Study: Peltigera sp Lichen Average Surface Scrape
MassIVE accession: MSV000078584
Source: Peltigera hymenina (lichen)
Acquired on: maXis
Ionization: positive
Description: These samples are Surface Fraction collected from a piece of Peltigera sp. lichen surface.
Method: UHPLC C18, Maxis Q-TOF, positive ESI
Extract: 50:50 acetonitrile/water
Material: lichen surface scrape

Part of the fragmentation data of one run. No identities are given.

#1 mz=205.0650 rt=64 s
m/z | 56.9372 | 84.9563 | 114.8562 | 115.0589 | 116.9389 | 126.0550 | 131.0534 | 144.0607 | 145.9357 | 146.9715 | 160.1062 | 160.1389 | 164.0183 | 168.0653 | 168.9929 | 188.0507 | 203.0540 | 203.1125
Rel. Int. | 60 | 74 | 52 | 50 | 62 | 52 | 100 | 62 | 50 | 65 | 55 | 60 | 63 | 55 | 54 | 96 | 70 | 56

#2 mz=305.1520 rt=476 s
m/z | 131.0080 | 149.0663 | 167.9985 | 177.0272 | 205.0150 | 240.0685 | 245.8886 | 246.8915 | 262.7587 | 263.8949 | 266.8929 | 270.0366 | 272.7877 | 281.9127 | 303.1035 | 303.1425 | 303.1861 | 303.2346
Rel. Int. | 64 | 90 | 79 | 76 | 82 | 90 | 61 | 62 | 82 | 69 | 78 | 64 | 68 | 93 | 65 | 100 | 88 | 65

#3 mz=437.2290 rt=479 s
m/z | 127.1166 | 130.8690 | 145.0644 | 166.8164 | 170.0219 | 181.0860 | 182.9253 | 183.9038 | 264.2395 | 306.0100 | 343.0885 | 363.2472 | 383.0615 | 384.9766 | 397.0550 | 417.2754 | 435.3434 | 437.2330
Rel. Int. | 7 | 8 | 7 | 7 | 8 | 7 | 8 | 8 | 7 | 10 | 7 | 8 | 8 | 7 | 7 | 7 | 8 | 100

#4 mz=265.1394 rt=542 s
m/z | 107.0483 | 111.0428 | 130.9673 | 135.0804 | 139.0749 | 143.9474 | 159.1135 | 171.0982 | 175.1497 | 189.1094 | 198.8724 | 201.1236 | 203.0700 | 207.0994 | 219.1339 | 227.1264 | 247.1326 | 248.1367
Rel. Int. | 9 | 9 | 10 | 33 | 14 | 10 | 15 | 14 | 9 | 10 | 10 | 22 | 23 | 12 | 14 | 16 | 100 | 11

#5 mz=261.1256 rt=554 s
m/z | 106.0598 | 157.0612 | 162.0262 | 174.9518 | 175.0282 | 187.9749 | 195.1896 | 201.0756 | 203.0687 | 204.0699 | 205.9882 | 209.9258 | 217.0874 | 226.1490 | 232.0445 | 241.1088 | 250.8666 | 261.1293
Rel. Int. | 4 | 4 | 4 | 4 | 4 | 4 | 4 | 4 | 11 | 4 | 4 | 5 | 7 | 4 | 4 | 4 | 4 | 100

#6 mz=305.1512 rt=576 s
m/z | 95.9884 | 114.9524 | 115.0399 | 152.8074 | 173.1033 | 180.9923 | 203.9732 | 241.9656 | 245.0061 | 245.8966 | 256.9345 | 266.1551 | 268.0613 | 270.0038 | 275.0077 | 284.7872 | 286.0313 | 292.8680
Rel. Int. | 82 | 84 | 79 | 77 | 75 | 98 | 86 | 86 | 80 | 98 | 84 | 73 | 79 | 79 | 73 | 100 | 87 | 87

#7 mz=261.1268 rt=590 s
m/z | 110.0004 | 120.0784 | 126.9190 | 131.0875 | 134.0920 | 179.1411 | 180.1441 | 181.9411 | 187.1077 | 195.0475 | 200.0267 | 237.9755 | 241.0527 | 241.1094 | 259.1679 | 259.2032 | 259.2737 | 261.1301
Rel. Int. | 4 | 3 | 4 | 3 | 3 | 3 | 4 | 4 | 4 | 4 | 5 | 3 | 4 | 4 | 3 | 3 | 4 | 100

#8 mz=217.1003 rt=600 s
m/z | 105.0659 | 133.0112 | 144.0354 | 146.0946 | 154.0623 | 155.0694 | 175.1176 | 176.9662 | 193.9873 | 198.0166 | 201.0812 | 217.1034
Rel. Int. | 8 | 6 | 8 | 5 | 7 | 7 | 9 | 6 | 6 | 7 | 6 | 100

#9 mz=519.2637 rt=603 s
m/z | 137.0537 | 187.8516 | 211.0659 | 247.0316 | 269.1146 | 271.1295 | 272.1320 | 273.1415 | 274.1541 | 289.1392 | 290.1382 | 311.1876 | 357.1761 | 405.0899 | 419.2320 | 454.5406 | 467.5449 | 499.0003
Rel. Int. | 10 | 9 | 8 | 9 | 15 | 100 | 20 | 22 | 10 | 28 | 12 | 8 | 10 | 9 | 8 | 9 | 9 | 11

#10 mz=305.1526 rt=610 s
m/z | 133.1052 | 145.0859 | 172.8676 | 194.0371 | 198.9851 | 205.0119 | 221.1571 | 236.8777 | 246.0818 | 247.1320 | 249.1459 | 257.0927 | 263.0371 | 268.3283 | 270.0526 | 279.1255 | 286.9069 | 305.1558
Rel. Int. | 9 | 7 | 6 | 7 | 7 | 7 | 6 | 6 | 7 | 7 | 11 | 7 | 8 | 7 | 7 | 7 | 6 | 100

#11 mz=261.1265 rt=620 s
m/z | 74.8899 | 75.9530 | 108.8572 | 136.0837 | 146.0630 | 147.0614 | 180.9463 | 192.1726 | 193.0427 | 214.0896 | 215.0663 | 217.2024 | 229.0038 | 237.0091 | 240.1065 | 241.0246 | 241.1059 | 261.1298
Rel. Int. | 3 | 3 | 3 | 4 | 6 | 6 | 3 | 4 | 4 | 4 | 4 | 4 | 4 | 4 | 6 | 3 | 13 | 100

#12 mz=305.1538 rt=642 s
m/z | 107.1407 | 174.0079 | 211.1271 | 215.0785 | 237.8684 | 245.1120 | 247.1291 | 257.0866 | 257.1951 | 259.1010 | 261.0172 | 262.1536 | 263.9042 | 264.2621 | 281.9127 | 283.9145 | 285.1937 | 305.1544
Rel. Int. | 5 | 5 | 5 | 5 | 5 | 9 | 5 | 5 | 5 | 6 | 6 | 6 | 5 | 6 | 6 | 6 | 6 | 100
